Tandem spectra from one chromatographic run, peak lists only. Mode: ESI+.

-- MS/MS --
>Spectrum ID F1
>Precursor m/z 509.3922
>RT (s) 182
[51.931,8];
[54.039,7];
[104.111,8];
[184.083,100];
[201.082,8];
[208.038,8];
[313.285,52];
[338.150,7];
[340.210,7];
[340.965,7];
[366.012,8];
[387.041,8];
[403.144,8];
[436.303,8]

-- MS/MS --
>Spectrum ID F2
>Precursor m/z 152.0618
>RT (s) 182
[40.042,29];
[44.001,29];
[45.066,29];
[45.932,29];
[51.025,29];
[52.970,29];
[58.988,29];
[77.045,33];
[107.056,100];
[108.054,33];
[109.056,33];
[110.040,33];
[134.065,67];
[135.037,100]

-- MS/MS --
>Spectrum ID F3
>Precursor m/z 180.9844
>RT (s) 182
[54.987,5];
[71.952,4];
[98.978,100]

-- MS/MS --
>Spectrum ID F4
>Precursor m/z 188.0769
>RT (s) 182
[43.007,2];
[54.985,9];
[56.965,2];
[70.066,2];
[71.954,7];
[72.081,2];
[84.046,2];
[86.064,2];
[91.056,2];
[98.978,100];
[118.067,7];
[142.070,5];
[146.066,7];
[170.066,5]

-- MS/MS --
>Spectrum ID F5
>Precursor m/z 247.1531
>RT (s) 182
[44.047,3];
[60.084,10];
[104.995,3];
[115.061,3];
[117.059,3];
[118.070,35];
[136.064,24];
[142.072,3];
[143.075,5];
[144.085,17];
[146.062,100];
[155.061,3];
[170.064,5];
[188.077,34]

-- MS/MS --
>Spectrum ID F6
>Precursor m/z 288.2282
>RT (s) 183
[57.073,1];
[60.081,4];
[85.029,100];
[109.101,1];
[127.120,1];
[144.104,2];
[229.147,1]

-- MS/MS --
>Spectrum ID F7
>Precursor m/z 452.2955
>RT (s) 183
[43.921,2];
[44.050,42];
[62.062,9];
[81.075,4];
[89.062,6];
[98.984,4];
[111.046,4];
[155.021,9];
[198.052,4];
[216.072,4];
[237.233,6];
[256.975,11];
[280.277,11];
[311.271,100]

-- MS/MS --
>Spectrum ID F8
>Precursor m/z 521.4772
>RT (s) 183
[57.074,30];
[62.061,15];
[66.921,15];
[67.057,30];
[67.880,15];
[71.084,15];
[81.072,15];
[92.097,15];
[109.098,30];
[169.037,30];
[209.195,30];
[237.233,30];
[311.266,100];
[521.473,90]

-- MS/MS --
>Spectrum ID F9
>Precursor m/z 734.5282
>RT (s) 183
[47.076,2];
[60.968,2];
[67.064,2];
[87.057,2];
[97.896,2];
[104.136,2];
[109.103,2];
[155.158,2];
[166.022,2];
[177.924,2];
[178.928,2];
[324.272,4];
[521.473,8];
[549.517,100]

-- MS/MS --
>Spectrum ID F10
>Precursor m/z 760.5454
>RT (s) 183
[111.939,1];
[160.849,1];
[175.830,1];
[184.081,22];
[185.084,1];
[186.085,1];
[199.995,1];
[208.263,1];
[209.037,1];
[311.271,3];
[524.314,2];
[549.507,10];
[575.527,100];
[734.601,2]

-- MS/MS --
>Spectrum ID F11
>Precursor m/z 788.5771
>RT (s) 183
[73.057,2];
[95.090,2];
[110.041,2];
[122.025,2];
[184.087,3];
[187.210,2];
[230.828,2];
[339.295,3];
[449.071,3];
[524.320,3];
[575.534,31];
[603.561,100];
[760.618,6];
[788.580,6]

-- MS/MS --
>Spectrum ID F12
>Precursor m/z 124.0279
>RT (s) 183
[40.989,2];
[41.910,5];
[42.034,100];
[43.038,2];
[54.033,2];
[56.965,7];
[71.955,3];
[78.044,2];
[80.053,3];
[81.056,3];
[83.001,17];
[96.046,3];
[101.009,5];
[111.007,7]

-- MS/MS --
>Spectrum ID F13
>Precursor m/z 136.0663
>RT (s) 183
[40.019,1];
[43.030,1];
[55.030,2];
[65.014,4];
[66.024,1];
[67.032,7];
[82.042,2];
[83.001,1];
[91.062,1];
[92.027,14];
[94.041,9];
[109.056,4];
[119.040,100];
[136.066,38]

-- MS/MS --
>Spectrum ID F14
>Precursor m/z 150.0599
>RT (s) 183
[41.040,21];
[53.039,21];
[54.989,21];
[56.051,21];
[61.013,21];
[65.039,21];
[66.042,21];
[67.058,31];
[70.067,21];
[71.955,21];
[93.061,21];
[94.069,100];
[95.048,21];
[98.978,52]

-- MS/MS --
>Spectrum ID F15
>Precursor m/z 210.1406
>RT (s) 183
[41.039,9];
[42.037,9];
[43.054,9];
[44.052,9];
[45.035,9];
[56.052,9];
[57.035,14];
[59.051,18];
[70.066,42];
[74.933,18];
[88.077,76];
[106.092,100];
[118.092,36];
[123.013,9]

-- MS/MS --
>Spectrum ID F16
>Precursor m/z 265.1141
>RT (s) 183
[70.032,3];
[82.030,16];
[84.046,2];
[98.978,2];
[112.040,5];
[119.043,3];
[122.075,2];
[136.066,100];
[148.070,3];
[177.070,2];
[178.079,7];
[217.094,3];
[223.983,5];
[230.073,3]

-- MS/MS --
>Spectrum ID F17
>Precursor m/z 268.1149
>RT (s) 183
[57.035,1];
[119.041,1];
[136.066,100]

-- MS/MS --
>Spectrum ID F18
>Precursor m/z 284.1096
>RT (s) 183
[119.043,1];
[136.066,100];
[148.068,3];
[176.067,1];
[266.106,2]

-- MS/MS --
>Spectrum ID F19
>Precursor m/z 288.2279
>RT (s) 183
[45.057,1];
[57.074,2];
[60.082,5];
[85.029,100];
[87.033,2];
[127.115,3];
[136.066,9];
[144.107,2];
[205.988,1];
[229.147,2];
[288.231,3]

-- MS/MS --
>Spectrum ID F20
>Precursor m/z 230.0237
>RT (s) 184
[59.061,50];
[71.051,25];
[76.929,25];
[82.988,25];
[84.086,25];
[96.993,25];
[97.992,50];
[124.013,100];
[129.884,25];
[135.999,25];
[147.882,21];
[150.921,21];
[151.049,21];
[152.050,21]

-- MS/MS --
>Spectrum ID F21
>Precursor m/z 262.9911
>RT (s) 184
[94.021,20];
[98.985,20];
[101.013,20];
[102.972,20];
[104.994,100];
[115.032,40];
[119.064,20];
[126.037,20];
[127.086,20];
[149.088,40];
[199.102,40];
[222.078,40];
[232.086,60];
[233.091,60]

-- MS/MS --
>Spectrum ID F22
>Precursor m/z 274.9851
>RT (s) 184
[60.953,25];
[73.013,25];
[78.968,25];
[98.978,100];
[104.994,25];
[110.905,25];
[123.911,25];
[128.007,25];
[132.893,25];
[148.908,25];
[149.086,25];
[166.023,50];
[171.051,25];
[263.109,50]

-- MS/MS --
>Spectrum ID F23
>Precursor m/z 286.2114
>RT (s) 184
[50.041,6];
[67.057,6];
[85.031,100];
[96.994,6];
[97.105,6];
[98.977,6];
[125.096,6];
[136.067,18];
[137.082,6];
[138.080,6];
[141.040,6];
[148.038,6];
[156.968,6];
[167.117,6]

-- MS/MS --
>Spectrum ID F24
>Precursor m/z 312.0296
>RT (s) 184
[47.039,4];
[59.051,4];
[69.029,4];
[81.870,4];
[85.031,4];
[107.054,4];
[124.009,100];
[136.066,26];
[142.026,9];
[168.966,9];
[180.091,9];
[186.037,76];
[230.020,18];
[266.219,9]

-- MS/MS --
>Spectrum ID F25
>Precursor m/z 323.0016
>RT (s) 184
[69.047,2];
[71.010,2];
[73.077,5];
[87.041,2];
[88.051,2];
[91.021,2];
[98.977,20];
[119.041,2];
[130.050,2];
[138.970,2];
[186.039,7];
[240.997,100];
[259.013,5];
[306.199,5]

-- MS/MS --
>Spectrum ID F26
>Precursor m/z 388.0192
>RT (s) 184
[55.058,13];
[60.081,13];
[71.084,26];
[72.078,13];
[85.029,13];
[86.887,13];
[98.979,39];
[101.065,39];
[111.047,26];
[129.058,77];
[214.954,26];
[256.977,100];
[370.005,39];
[388.020,26]

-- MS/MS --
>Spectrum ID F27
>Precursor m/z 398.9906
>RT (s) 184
[71.088,12];
[92.050,12];
[98.977,12];
[111.047,12];
[126.060,12];
[129.054,23];
[136.064,12];
[213.913,12];
[214.973,23];
[244.300,23];
[256.977,100];
[296.035,12];
[307.154,12];
[340.931,23]

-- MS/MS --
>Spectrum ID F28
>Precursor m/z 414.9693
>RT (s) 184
[86.099,6];
[98.975,12];
[124.005,6];
[127.090,12];
[128.126,6];
[136.076,6];
[137.910,6];
[143.009,6];
[147.085,6];
[166.183,6];
[214.962,12];
[256.972,100];
[274.975,12];
[365.190,12]

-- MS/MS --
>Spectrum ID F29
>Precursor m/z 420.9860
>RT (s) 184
[66.888,8];
[72.079,8];
[88.099,8];
[100.962,8];
[104.995,24];
[107.092,8];
[168.811,8];
[180.988,8];
[186.031,100];
[199.147,8];
[230.033,16];
[256.977,32];
[333.111,16];
[338.982,32]

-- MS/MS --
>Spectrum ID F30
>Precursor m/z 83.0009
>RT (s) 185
[41.913,5];
[42.036,100];
[46.938,5];
[51.944,5];
[56.071,5];
[61.893,5];
[64.035,5];
[64.899,5];
[70.101,5];
[75.007,5];
[75.914,5];
[77.974,5]

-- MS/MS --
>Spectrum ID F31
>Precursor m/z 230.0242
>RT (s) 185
[72.947,25];
[81.994,25];
[82.987,25];
[84.082,75];
[86.102,50];
[96.998,50];
[97.998,50];
[98.978,25];
[106.968,25];
[112.924,25];
[115.978,25];
[118.070,50];
[124.011,100];
[138.027,25]

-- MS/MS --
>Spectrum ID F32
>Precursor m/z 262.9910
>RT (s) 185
[51.035,17];
[82.999,17];
[101.010,34];
[101.993,17];
[104.996,51];
[113.002,17];
[115.023,17];
[123.030,17];
[124.003,17];
[199.104,34];
[212.120,34];
[232.083,100];
[233.091,51];
[235.099,34]

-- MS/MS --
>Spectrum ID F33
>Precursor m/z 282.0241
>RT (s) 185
[87.096,4];
[98.977,100];
[99.084,4];
[108.047,4];
[110.038,4];
[126.084,4];
[134.106,4];
[136.067,12];
[145.939,4];
[150.061,4];
[156.076,4];
[199.983,4];
[240.999,16];
[263.107,8]

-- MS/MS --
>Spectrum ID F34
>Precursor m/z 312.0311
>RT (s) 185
[74.928,3];
[86.095,3];
[87.008,3];
[93.046,3];
[97.993,15];
[98.977,3];
[124.013,100];
[136.069,9];
[142.026,6];
[186.028,78];
[230.022,6];
[252.006,6];
[268.033,6];
[312.030,6]

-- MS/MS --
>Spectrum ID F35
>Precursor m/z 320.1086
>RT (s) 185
[78.985,15];
[98.982,15];
[115.964,15];
[124.013,77];
[136.059,15];
[174.044,61];
[182.994,15];
[186.035,31];
[188.057,100];
[189.999,15];
[209.873,15];
[218.941,15];
[241.951,15];
[312.373,31]

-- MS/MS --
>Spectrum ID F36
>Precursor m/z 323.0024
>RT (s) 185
[69.008,3];
[73.077,3];
[80.947,3];
[93.060,3];
[96.922,3];
[98.979,45];
[104.991,5];
[164.996,3];
[188.055,3];
[198.979,3];
[234.156,3];
[240.997,100];
[259.011,8];
[306.199,5]

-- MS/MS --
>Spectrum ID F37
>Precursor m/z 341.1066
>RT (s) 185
[81.036,20];
[83.061,20];
[98.975,60];
[100.985,20];
[111.047,20];
[136.051,20];
[166.087,20];
[172.952,20];
[196.956,40];
[214.965,100];
[240.999,40];
[242.001,40];
[258.979,60];
[281.978,40]

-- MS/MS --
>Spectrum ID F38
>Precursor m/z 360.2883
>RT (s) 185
[81.074,5];
[85.032,100];
[86.098,5];
[97.101,5];
[98.979,10];
[103.051,5];
[110.059,5];
[144.101,10];
[145.062,5];
[163.153,5];
[196.942,5];
[214.965,10];
[257.105,10];
[360.284,20]

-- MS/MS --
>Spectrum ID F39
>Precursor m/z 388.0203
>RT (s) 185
[57.072,10];
[85.029,21];
[101.064,21];
[111.046,41];
[129.059,100];
[186.026,21];
[214.960,21];
[223.964,21];
[268.977,21];
[281.973,21];
[328.001,21];
[328.969,21];
[370.016,21];
[388.023,21]

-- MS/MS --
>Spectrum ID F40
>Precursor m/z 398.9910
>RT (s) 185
[47.949,17];
[71.093,17];
[86.099,17];
[98.977,51];
[119.881,17];
[127.077,17];
[129.059,34];
[152.062,17];
[154.932,17];
[180.987,34];
[186.033,34];
[192.816,17];
[256.972,100];
[274.980,34]

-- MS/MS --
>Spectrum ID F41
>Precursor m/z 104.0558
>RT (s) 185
[42.035,30];
[42.906,13];
[43.044,13];
[44.050,30];
[45.035,45];
[50.904,13];
[51.900,13];
[58.067,100];
[59.076,15];
[60.087,61];
[61.017,15];
[61.967,13];
[68.965,13];
[72.957,13]

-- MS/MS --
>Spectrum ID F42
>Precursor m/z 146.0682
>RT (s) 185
[43.020,100];
[44.054,29];
[47.919,29];
[48.030,29];
[52.902,29];
[56.051,100];
[57.031,29];
[58.914,29];
[60.082,29];
[61.017,33];
[87.054,67];
[91.058,33];
[118.068,33];
[119.073,67]

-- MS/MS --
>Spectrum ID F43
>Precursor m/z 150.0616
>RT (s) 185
[40.026,20];
[44.051,60];
[56.052,100];
[58.997,40];
[60.991,100];
[66.042,40];
[67.056,80];
[70.070,60];
[77.040,40];
[85.011,40];
[87.008,60];
[94.071,80];
[95.051,40];
[104.038,40]

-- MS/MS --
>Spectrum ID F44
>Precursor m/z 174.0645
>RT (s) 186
[43.018,6];
[54.002,3];
[56.052,9];
[58.048,3];
[61.012,15];
[69.071,3];
[69.999,3];
[74.938,6];
[77.044,3];
[129.060,6];
[130.068,100];
[146.068,9];
[156.067,6];
[157.080,12]

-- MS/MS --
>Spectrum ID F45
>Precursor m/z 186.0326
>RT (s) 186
[41.004,25];
[56.967,25];
[57.073,25];
[72.942,25];
[82.980,25];
[85.000,100];
[97.033,25];
[102.973,50];
[103.977,25];
[106.068,25];
[111.075,50];
[113.002,75];
[130.069,50];
[144.067,25]

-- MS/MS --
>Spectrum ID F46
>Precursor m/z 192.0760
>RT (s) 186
[43.018,20];
[56.051,100];
[61.012,69];
[68.049,19];
[74.026,7];
[84.047,5];
[85.032,2];
[87.028,7];
[98.063,67];
[102.057,18];
[104.055,61];
[133.037,19];
[144.070,11];
[150.062,3]

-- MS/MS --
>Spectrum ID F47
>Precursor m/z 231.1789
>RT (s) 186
[55.055,17];
[56.053,4];
[57.062,2];
[59.060,2];
[61.013,10];
[69.073,4];
[72.082,100];
[72.971,4];
[86.099,12];
[98.066,10];
[104.057,8];
[130.895,4];
[133.035,4];
[144.075,4]

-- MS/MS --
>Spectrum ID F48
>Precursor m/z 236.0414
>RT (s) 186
[57.059,33];
[72.082,100];
[74.933,100];
[100.053,33];
[113.026,33];
[123.063,33];
[124.113,33];
[138.050,33];
[148.121,33];
[172.939,33];
[175.056,33];
[177.145,33];
[183.158,33];
[219.166,33]

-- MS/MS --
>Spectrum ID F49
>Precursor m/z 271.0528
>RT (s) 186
[46.065,3];
[72.043,3];
[82.984,3];
[89.013,3];
[93.046,3];
[95.120,3];
[96.997,6];
[97.996,6];
[122.030,3];
[124.009,100];
[136.066,6];
[138.027,9];
[142.023,6];
[186.033,13]

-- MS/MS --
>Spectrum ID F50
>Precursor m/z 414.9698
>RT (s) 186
[82.956,6];
[98.062,6];
[98.978,6];
[113.100,6];
[116.968,6];
[124.009,13];
[136.067,6];
[141.032,6];
[142.016,6];
[214.965,6];
[256.128,6];
[256.972,100];
[296.957,13];
[356.025,13]

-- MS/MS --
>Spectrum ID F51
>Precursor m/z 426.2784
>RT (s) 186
[40.964,25];
[44.050,25];
[62.061,25];
[72.055,25];
[136.063,25];
[155.023,25];
[240.992,25];
[242.023,25];
[242.995,50];
[254.251,50];
[256.979,50];
[285.254,100];
[319.977,50];
[365.980,50]

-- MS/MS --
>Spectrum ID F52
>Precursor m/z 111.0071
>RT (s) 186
[53.909,1];
[54.036,3];
[55.046,2];
[56.056,2];
[57.055,1];
[59.027,1];
[62.895,1];
[62.998,1];
[69.046,2];
[81.047,18];
[82.056,100];
[83.068,5];
[84.060,2];
[94.074,2]

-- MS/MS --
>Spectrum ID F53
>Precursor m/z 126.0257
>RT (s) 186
[41.007,20];
[42.036,20];
[49.067,17];
[49.995,17];
[53.030,17];
[54.034,20];
[55.044,20];
[81.047,100];
[82.056,60];
[84.997,40];
[103.011,20];
[109.047,20];
[111.044,20];
[113.006,20]

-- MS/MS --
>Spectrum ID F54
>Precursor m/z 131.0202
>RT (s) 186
[41.041,43];
[42.036,43];
[43.055,50];
[44.015,43];
[47.900,43];
[48.063,43];
[50.018,43];
[58.997,100];
[70.072,50];
[71.049,50];
[77.043,100];
[86.020,50];
[88.000,50];
[112.918,50]

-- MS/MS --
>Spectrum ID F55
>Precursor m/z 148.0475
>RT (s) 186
[41.038,2];
[42.035,7];
[44.050,50];
[44.980,3];
[57.989,9];
[58.997,100];
[61.008,4];
[69.059,3];
[70.028,4];
[76.022,5];
[85.013,46];
[86.992,14];
[89.007,4];
[98.978,6]

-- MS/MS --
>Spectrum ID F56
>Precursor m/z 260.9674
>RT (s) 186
[59.062,7];
[65.014,7];
[72.973,7];
[77.007,7];
[78.964,7];
[96.046,7];
[98.975,100];
[99.987,7];
[102.970,14];
[130.931,14];
[141.050,7];
[149.067,7];
[158.027,20];
[214.962,14]

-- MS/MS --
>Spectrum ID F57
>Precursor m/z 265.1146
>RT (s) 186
[82.033,12];
[84.046,2];
[112.040,4];
[119.038,1];
[122.073,2];
[136.064,100];
[148.063,4];
[149.072,1];
[177.068,2];
[178.075,10];
[188.090,1];
[217.090,3];
[223.985,3];
[229.093,2]

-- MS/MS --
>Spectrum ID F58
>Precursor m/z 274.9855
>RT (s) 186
[46.067,9];
[46.995,9];
[58.022,9];
[82.030,19];
[91.945,9];
[93.088,9];
[98.977,47];
[107.045,9];
[119.041,19];
[136.064,100];
[152.009,19];
[178.079,19];
[187.077,19];
[192.914,19]

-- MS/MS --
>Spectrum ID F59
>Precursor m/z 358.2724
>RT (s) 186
[60.080,3];
[81.071,3];
[85.031,18];
[95.087,6];
[98.978,27];
[145.053,3];
[147.990,3];
[192.994,6];
[214.964,9];
[256.979,100];
[258.967,6];
[274.987,6];
[341.117,6];
[358.272,9]

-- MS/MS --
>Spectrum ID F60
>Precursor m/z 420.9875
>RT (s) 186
[71.087,13];
[79.994,13];
[85.025,13];
[86.095,13];
[99.079,13];
[104.998,39];
[180.986,39];
[181.861,13];
[183.043,13];
[214.964,26];
[256.972,100];
[262.990,26];
[281.247,13];
[338.984,52]

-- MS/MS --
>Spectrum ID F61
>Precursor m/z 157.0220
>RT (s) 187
[43.020,6];
[45.074,6];
[45.986,6];
[54.989,13];
[56.965,7];
[61.047,7];
[64.000,7];
[65.061,7];
[71.954,13];
[74.933,100];
[95.069,7];
[98.977,49];
[100.035,7];
[130.074,13]

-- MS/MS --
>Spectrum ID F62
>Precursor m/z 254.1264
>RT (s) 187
[82.981,4];
[86.082,4];
[87.047,4];
[98.978,8];
[100.066,4];
[102.949,4];
[116.992,4];
[125.109,4];
[135.987,4];
[140.970,8];
[212.079,15];
[213.091,8];
[238.099,8];
[254.128,100]

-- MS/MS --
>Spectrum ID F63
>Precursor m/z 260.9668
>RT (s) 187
[52.950,13];
[84.963,13];
[93.023,13];
[98.979,100];
[99.984,27];
[101.100,13];
[101.964,13];
[102.971,54];
[111.010,13];
[124.023,13];
[130.034,13];
[132.129,13];
[141.043,27];
[254.132,27]

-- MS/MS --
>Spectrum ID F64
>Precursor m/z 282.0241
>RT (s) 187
[40.974,4];
[44.924,4];
[54.986,4];
[57.034,9];
[73.075,9];
[81.054,4];
[82.944,4];
[98.977,100];
[136.069,9];
[156.085,9];
[223.985,13];
[226.150,9];
[240.992,37];
[259.001,9]

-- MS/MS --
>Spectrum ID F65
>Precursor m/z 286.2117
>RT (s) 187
[60.084,11];
[72.041,5];
[74.875,5];
[83.085,5];
[85.028,100];
[95.074,5];
[97.098,5];
[98.978,21];
[116.845,5];
[125.099,5];
[136.071,21];
[137.067,11];
[154.077,11];
[241.003,11]

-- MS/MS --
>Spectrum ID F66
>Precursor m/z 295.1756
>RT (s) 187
[65.961,4];
[85.031,8];
[86.101,17];
[87.978,4];
[98.985,4];
[115.046,4];
[119.055,8];
[130.066,4];
[136.079,100];
[137.072,8];
[143.991,4];
[149.029,8];
[158.065,8];
[160.046,4]

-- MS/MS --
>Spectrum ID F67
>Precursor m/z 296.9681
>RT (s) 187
[79.059,7];
[80.943,7];
[91.056,7];
[98.978,22];
[123.086,7];
[136.082,15];
[148.000,7];
[154.939,22];
[166.047,7];
[170.866,7];
[172.942,7];
[196.950,22];
[214.960,100];
[281.063,15]

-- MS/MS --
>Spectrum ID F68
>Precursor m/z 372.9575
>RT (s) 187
[80.049,9];
[80.948,9];
[85.032,9];
[90.084,9];
[98.979,9];
[101.066,9];
[117.955,9];
[123.060,17];
[136.067,17];
[151.882,9];
[214.960,17];
[256.970,100];
[270.926,17];
[312.939,17]

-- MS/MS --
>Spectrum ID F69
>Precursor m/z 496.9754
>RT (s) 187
[41.965,12];
[106.043,12];
[120.975,12];
[150.134,12];
[203.061,12];
[205.830,12];
[233.945,12];
[256.970,88];
[274.984,25];
[280.220,12];
[310.215,12];
[338.984,100];
[414.965,79];
[444.973,25]

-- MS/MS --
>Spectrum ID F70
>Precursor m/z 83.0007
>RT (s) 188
[41.026,7];
[41.908,7];
[42.036,100];
[42.911,7];
[50.060,7];
[51.927,7];
[55.029,7];
[56.049,8];
[58.905,7];
[60.948,7];
[62.042,7];
[63.888,7];
[67.076,7];
[71.015,7]

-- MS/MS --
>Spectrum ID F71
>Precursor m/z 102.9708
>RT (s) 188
[41.054,29];
[42.036,33];
[43.034,67];
[43.958,100];
[54.987,67];
[56.957,33];
[58.984,100];
[60.059,33];
[60.960,29];
[62.890,29];
[66.988,29];
[68.034,29];
[71.956,67];
[75.945,67]

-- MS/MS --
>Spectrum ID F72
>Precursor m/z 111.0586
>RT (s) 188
[40.007,2];
[42.035,4];
[44.037,2];
[54.033,6];
[55.041,8];
[56.051,8];
[81.046,75];
[82.055,100];
[83.063,19];
[84.047,4];
[87.079,2];
[94.032,2];
[96.072,2];
[111.061,4]

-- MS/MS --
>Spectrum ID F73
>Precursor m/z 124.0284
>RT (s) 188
[42.035,100];
[43.020,1];
[45.064,1];
[53.039,1];
[63.075,4];
[71.080,1];
[78.034,3];
[79.044,1];
[80.057,3];
[81.056,3];
[82.048,3];
[82.999,11];
[101.014,3];
[111.006,7]

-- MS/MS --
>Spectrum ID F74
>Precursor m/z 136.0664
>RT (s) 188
[40.019,1];
[43.033,1];
[55.030,2];
[65.016,6];
[67.030,10];
[82.043,3];
[91.056,3];
[92.028,21];
[94.043,10];
[109.056,3];
[119.038,100];
[136.064,41]

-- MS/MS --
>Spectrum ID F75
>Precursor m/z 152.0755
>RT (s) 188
[41.037,8];
[42.036,4];
[53.038,4];
[63.009,4];
[65.040,16];
[67.056,4];
[77.040,8];
[92.050,100];
[93.061,16];
[106.066,12];
[107.080,12];
[108.083,70];
[119.041,19];
[136.067,19]

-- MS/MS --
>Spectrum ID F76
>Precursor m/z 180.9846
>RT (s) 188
[54.987,9];
[71.954,4];
[98.978,100];
[140.005,3]

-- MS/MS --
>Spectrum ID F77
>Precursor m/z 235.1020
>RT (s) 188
[54.986,3];
[56.967,3];
[71.952,5];
[98.978,100];
[116.992,2];
[140.009,3]

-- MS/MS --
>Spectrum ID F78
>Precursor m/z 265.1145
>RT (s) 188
[56.050,2];
[82.030,19];
[84.045,2];
[98.978,5];
[112.042,5];
[119.040,2];
[136.067,100];
[148.065,4];
[177.066,2];
[178.079,11];
[217.088,4];
[219.101,2];
[223.977,3];
[230.077,3]

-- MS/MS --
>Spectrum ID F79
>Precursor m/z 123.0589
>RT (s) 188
[40.020,4];
[41.029,11];
[42.035,76];
[52.020,4];
[53.042,11];
[78.036,47];
[80.052,100];
[81.044,4];
[82.049,4];
[87.079,4];
[94.066,4];
[95.047,4];
[96.051,4];
[123.060,27]

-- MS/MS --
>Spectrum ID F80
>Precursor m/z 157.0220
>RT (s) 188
[51.008,5];
[54.986,26];
[56.965,10];
[65.964,5];
[68.983,5];
[71.058,5];
[71.954,15];
[74.931,72];
[80.056,10];
[90.945,5];
[94.055,5];
[97.044,5];
[98.977,100];
[130.066,10]

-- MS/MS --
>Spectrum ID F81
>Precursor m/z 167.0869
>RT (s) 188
[41.007,10];
[53.039,10];
[67.053,54];
[77.040,13];
[80.053,19];
[84.998,74];
[93.063,10];
[94.067,100];
[103.010,17];
[113.003,56];
[121.078,18];
[122.066,96];
[149.076,61];
[150.064,94]

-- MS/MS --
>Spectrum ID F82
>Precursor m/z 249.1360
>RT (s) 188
[55.058,10];
[56.052,39];
[61.012,100];
[72.085,90];
[89.033,10];
[90.966,10];
[98.982,10];
[104.057,49];
[106.970,10];
[109.004,10];
[119.044,10];
[120.080,10];
[155.130,20];
[201.126,30]

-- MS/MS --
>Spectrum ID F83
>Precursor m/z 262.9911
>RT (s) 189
[61.015,7];
[73.033,7];
[80.903,7];
[86.991,7];
[88.985,7];
[98.978,100];
[101.010,15];
[101.953,7];
[104.996,42];
[146.076,15];
[199.106,15];
[222.073,15];
[232.086,30];
[233.089,15]

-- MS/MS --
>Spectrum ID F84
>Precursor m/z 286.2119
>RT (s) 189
[45.036,9];
[57.070,9];
[60.084,17];
[83.089,9];
[85.032,100];
[86.101,9];
[98.975,17];
[115.079,9];
[121.100,9];
[136.066,17];
[137.063,17];
[138.075,9];
[144.102,9];
[263.111,17]

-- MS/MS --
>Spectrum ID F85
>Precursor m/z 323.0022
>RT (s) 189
[54.998,2];
[71.954,2];
[73.079,2];
[82.947,4];
[85.032,2];
[98.977,55];
[104.998,2];
[114.041,2];
[138.152,2];
[182.989,4];
[197.001,4];
[240.997,100];
[259.011,6];
[306.201,4]

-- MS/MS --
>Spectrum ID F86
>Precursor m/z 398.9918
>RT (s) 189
[57.058,7];
[98.977,15];
[119.153,7];
[132.142,7];
[179.138,7];
[180.996,7];
[196.948,7];
[209.004,7];
[214.969,7];
[240.992,22];
[256.972,100];
[274.989,15];
[296.952,15];
[297.960,15]

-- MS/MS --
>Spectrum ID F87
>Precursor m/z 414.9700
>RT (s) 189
[66.949,4];
[98.979,11];
[110.846,4];
[112.929,4];
[119.078,4];
[136.061,4];
[170.868,4];
[183.162,7];
[189.970,4];
[194.867,4];
[204.040,4];
[214.967,4];
[256.977,100];
[274.985,18]

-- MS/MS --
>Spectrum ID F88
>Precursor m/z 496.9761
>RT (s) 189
[81.048,9];
[106.073,9];
[163.958,9];
[180.977,9];
[184.070,9];
[192.196,9];
[192.787,9];
[199.830,9];
[200.256,9];
[251.752,9];
[256.977,100];
[319.073,19];
[338.987,46];
[414.971,37]

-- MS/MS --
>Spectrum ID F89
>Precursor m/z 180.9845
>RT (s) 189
[54.987,8];
[71.952,3];
[98.978,100];
[116.986,1]

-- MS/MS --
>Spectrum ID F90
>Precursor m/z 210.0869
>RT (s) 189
[41.041,3];
[42.035,2];
[54.986,5];
[57.036,2];
[59.051,6];
[70.066,11];
[71.958,2];
[88.077,16];
[98.978,100];
[100.077,5];
[106.089,14];
[123.014,5];
[152.074,3];
[210.088,7]

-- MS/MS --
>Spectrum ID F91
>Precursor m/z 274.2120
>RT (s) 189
[43.053,3];
[57.036,3];
[59.016,3];
[60.084,10];
[62.932,3];
[74.931,3];
[85.029,100];
[97.095,3];
[98.979,10];
[109.102,5];
[113.102,3];
[114.973,3];
[157.082,5];
[173.079,10]

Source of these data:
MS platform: ABI Sciex 6600 TripleTOF
Sample: run type: pooled QC; sample source: MCF-7 cell; chromatography: Reversed phase; ACQUITY UPLC BEH Amide (100 x 2.1mm,1.7um); treatment: quality control
Title: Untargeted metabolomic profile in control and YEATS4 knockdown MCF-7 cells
